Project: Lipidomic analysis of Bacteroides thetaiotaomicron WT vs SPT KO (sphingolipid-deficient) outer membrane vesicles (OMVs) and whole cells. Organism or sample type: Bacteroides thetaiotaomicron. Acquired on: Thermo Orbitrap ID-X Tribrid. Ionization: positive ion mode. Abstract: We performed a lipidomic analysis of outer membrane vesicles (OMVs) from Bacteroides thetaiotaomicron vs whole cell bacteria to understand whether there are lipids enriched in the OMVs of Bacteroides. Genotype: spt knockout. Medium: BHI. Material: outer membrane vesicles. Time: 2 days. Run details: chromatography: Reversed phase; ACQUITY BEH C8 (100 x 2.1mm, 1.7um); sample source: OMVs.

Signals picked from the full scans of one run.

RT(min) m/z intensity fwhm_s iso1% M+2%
9.02 707.439 1.2e5 5 43 -
9.02 1218.009 9.3e4 4 65 38
9.02 721.454 9.2e4 3 52 -
9.02 825.413 5.5e4 4 - -
9.02 1118.960 5.4e4 6 60 -
9.03 639.451 2.3e5 4 40 -
9.03 645.468 1.1e5 5 43 -
9.03 1009.804 8.0e4 6 73 -
9.03 1127.017 7.3e4 2 94 78
9.03 613.552 7.3e4 4 56 -
9.03 811.398 6.1e4 3 - -
9.03 653.467 1.5e5 3 32 -
9.03 775.426 5.4e4 3 - -
9.05 434.335 5.1e4 26 - -
9.06 641.535 7.1e4 15 40 -
9.06 341.305 6.2e4 3 - -
9.06 669.567 5.7e4 3 55 -
9.07 709.559 1.2e5 4 41 -
9.07 786.601 8.6e4 4 46 -
9.07 456.317 7.6e4 7 - -
9.09 768.635 1.5e5 3 54 -
9.09 575.504 8.1e4 4 51 -
9.09 824.662 7.1e4 3 59 -
9.09 691.425 5.1e4 7 - -
9.11 282.204 1.4e5 26 19 -
9.11 454.867 1.3e5 6 - -
9.11 794.651 2.2e5 3 62 16
9.12 554.463 5.1e4 6 - -
9.13 610.541 3.0e5 5 46 9
9.13 450.873 7.5e4 7 - -
9.13 618.390 8.1e4 2 - -
9.15 420.912 9.0e4 39 - -
9.15 859.606 8.8e4 8 51 -
9.15 360.865 8.0e4 35 - -
9.15 484.856 7.3e4 40 - -
9.15 469.329 6.2e4 7 - -
9.15 598.540 2.4e5 3 - -
9.15 284.937 1.0e5 7 - -
9.16 1142.039 3.0e5 3 75 -
9.16 442.868 2.8e5 3 - -
9.16 596.609 2.0e5 3 - -
9.16 372.907 1.9e5 3 - -
9.16 412.863 1.4e5 3 - -
9.16 334.865 1.3e5 4 - -
9.17 338.909 3.7e5 193 - -
9.17 406.896 2.8e5 2 - -
9.17 638.656 2.3e5 3 - -
9.17 428.852 2.3e5 7 - -
9.17 474.884 2.0e5 5 - -
9.17 504.838 1.9e5 3 - -
9.17 983.875 1.7e5 3 - -
9.17 610.625 1.6e5 3 - -
9.17 440.894 1.5e5 3 - -
9.17 293.175 1.0e5 5 - -
9.17 281.295 2.7e5 3 - -
9.17 298.894 1.9e5 4 - -
9.17 482.883 1.8e5 6 - -
9.17 428.891 1.5e5 4 - -
9.17 438.379 1.4e5 5 - -
9.17 460.868 1.4e5 4 - -
9.17 478.839 1.4e5 4 - -
9.17 569.774 1.4e5 3 - -
9.17 598.825 1.1e5 5 - -
9.17 202.934 1.1e5 4 - -
9.18 309.327 2.7e5 3 - -
9.18 352.925 1.3e5 40 - -
9.18 572.826 1.3e5 4 - -
9.19 794.651 2.0e5 2 - -
9.19 482.405 1.4e5 6 - -
9.20 573.528 1.0e5 2 - -
9.20 873.133 9.3e4 2 - -
9.21 1108.955 5.2e4 2 - -
9.22 971.768 3.9e5 4 64 27
9.22 589.531 3.2e5 3 45 -
9.22 562.520 1.1e5 3 - -
9.22 1117.010 9.3e4 2 - -
9.22 667.482 8.4e4 3 55 -
9.22 1078.974 7.5e4 3 79 -
9.22 615.430 7.2e4 3 - -
9.22 569.514 4.1e5 3 40 -
9.22 1009.804 3.7e5 5 63 32
9.22 607.470 3.6e5 5 35 -
9.22 1083.929 2.5e5 3 69 25
9.22 653.466 1.6e5 3 46 -
9.22 721.454 9.3e4 4 - -
9.22 966.812 7.3e4 3 90 -
9.24 548.484 5.7e4 2 - -
9.26 1249.994 2.1e5 3 91 36
9.26 641.512 1.1e5 4 36 -
9.26 1215.906 3.7e5 3 81 37
9.26 577.567 2.2e5 3 38 -
9.26 1210.950 2.1e5 3 74 38
9.26 1103.744 1.7e5 3 79 33
9.26 747.407 8.4e4 3 44 -
9.26 607.391 7.8e4 3 - -
9.26 1098.789 6.7e4 3 64 -
9.26 684.203 5.8e4 4 - -
9.26 636.556 5.6e4 4 - -
9.27 1342.927 4.0e5 2 95 38
9.27 701.410 2.6e5 4 55 -
9.27 1347.882 1.9e5 2 82 38
9.27 599.546 5.6e4 6 36 -
9.29 704.604 5.1e4 2 - -
9.30 589.357 5.5e4 10 - -
9.31 709.559 7.8e4 3 55 -
9.31 924.270 1.9e5 3 80 71
9.32 529.462 1.8e5 3 36 -
9.32 551.444 8.7e4 2 43 -
9.33 614.567 1.0e5 8 23 -
9.35 612.433 1.6e5 19 46 -
9.35 593.589 7.7e4 6 - -
9.39 637.636 1.9e5 3 38 -
9.39 577.519 1.7e5 5 40 -
9.41 577.396 6.1e4 18 - -
9.41 704.617 5.9e4 3 - -
9.41 960.771 5.5e4 2 64 -
9.42 1035.820 7.3e4 4 56 -
9.43 633.486 6.4e4 5 - -
9.44 1200.035 5.5e4 3 95 -
9.46 916.745 5.8e4 3 59 -
9.47 313.274 1.6e5 6 19 -
9.47 603.418 1.4e5 3 55 -
9.47 327.289 1.3e5 5 30 -
9.47 1135.982 9.9e4 5 89 33
9.47 598.462 6.1e4 2 - -
9.48 621.486 2.4e5 4 38 -
9.48 1023.820 2.4e5 5 73 33
9.48 1188.035 2.4e5 3 85 37
9.48 299.258 1.1e5 3 24 -
9.48 583.530 1.0e5 5 44 -
9.48 737.591 6.2e4 3 - -
9.48 581.435 6.1e4 2 - -
9.48 669.567 1.4e5 5 39 -
9.48 341.305 1.3e5 3 23 -
9.48 619.393 5.9e4 6 - -
9.52 603.535 7.0e4 4 35 -
9.53 595.406 9.5e4 16 - -
9.53 633.362 5.8e4 16 - -
9.54 774.254 1.2e5 2 73 48
9.54 659.399 1.1e5 14 48 -
9.54 654.443 7.8e4 14 53 -
9.55 638.572 2.4e5 5 44 9
9.56 864.267 8.9e4 2 67 56
9.56 969.874 8.7e4 3 - -
9.58 436.851 8.3e4 11 - -
9.59 312.910 9.9e4 105 - -
9.59 484.856 9.9e4 4 - -
9.59 276.938 8.5e4 6 - -
9.59 496.421 8.0e4 3 - -
9.59 256.965 7.8e4 4 - -
9.59 228.196 7.2e4 47 - -
9.59 230.907 6.7e4 5 - -
9.59 444.841 5.1e4 5 - -
9.60 324.893 2.9e5 291 - -
9.60 366.881 1.3e5 5 - -
9.60 420.912 1.2e5 13 - -
9.60 490.822 1.1e5 4 - -
9.60 374.880 1.0e5 135 - -
9.60 293.175 9.9e4 4 - -
9.60 306.893 9.2e4 3 - -
9.60 332.316 8.3e4 3 - -
9.60 537.395 7.1e4 9 - -
9.60 438.824 6.9e4 3 - -
9.60 969.540 6.8e4 5 - -
9.60 468.867 3.3e5 5 - -
9.60 309.327 1.8e5 2 - -
9.60 1256.044 1.7e5 3 72 -
9.60 1146.049 1.5e5 3 80 -
9.60 624.640 1.4e5 3 - -
9.60 654.332 1.3e5 5 - -
9.60 600.798 1.2e5 3 - -
9.60 292.877 1.1e5 5 - -
9.60 1011.907 1.0e5 3 96 -
9.60 638.657 9.9e4 2 - -
9.60 634.795 9.9e4 3 - -
9.60 564.827 9.9e4 3 - -
9.60 456.884 8.7e4 3 - -
9.60 488.899 7.7e4 4 - -
9.60 423.886 7.6e4 3 - -
9.60 464.823 7.3e4 16 - -
9.60 446.911 7.1e4 3 - -
9.60 302.305 6.8e4 3 - -
9.60 422.835 6.7e4 10 - -
9.60 660.793 6.6e4 4 - -
9.60 506.811 5.7e4 4 - -
9.61 270.921 2.6e5 286 - -
9.61 538.828 7.1e4 13 - -
9.62 640.551 1.8e5 3 63 -
9.62 1212.118 1.7e5 4 - -
9.62 275.164 5.9e4 2 - -
9.62 348.881 6.0e4 63 - -
9.64 327.289 1.4e5 2 - -
9.64 628.551 1.3e5 4 44 -
9.64 1037.835 8.0e4 5 - -
9.64 635.501 5.1e4 6 58 -
9.64 633.507 6.1e4 3 - -
9.65 1038.839 6.1e4 5 - -
9.66 623.369 8.7e4 3 47 -
9.66 1119.722 8.1e4 3 109 -
9.67 717.387 2.8e5 3 52 -
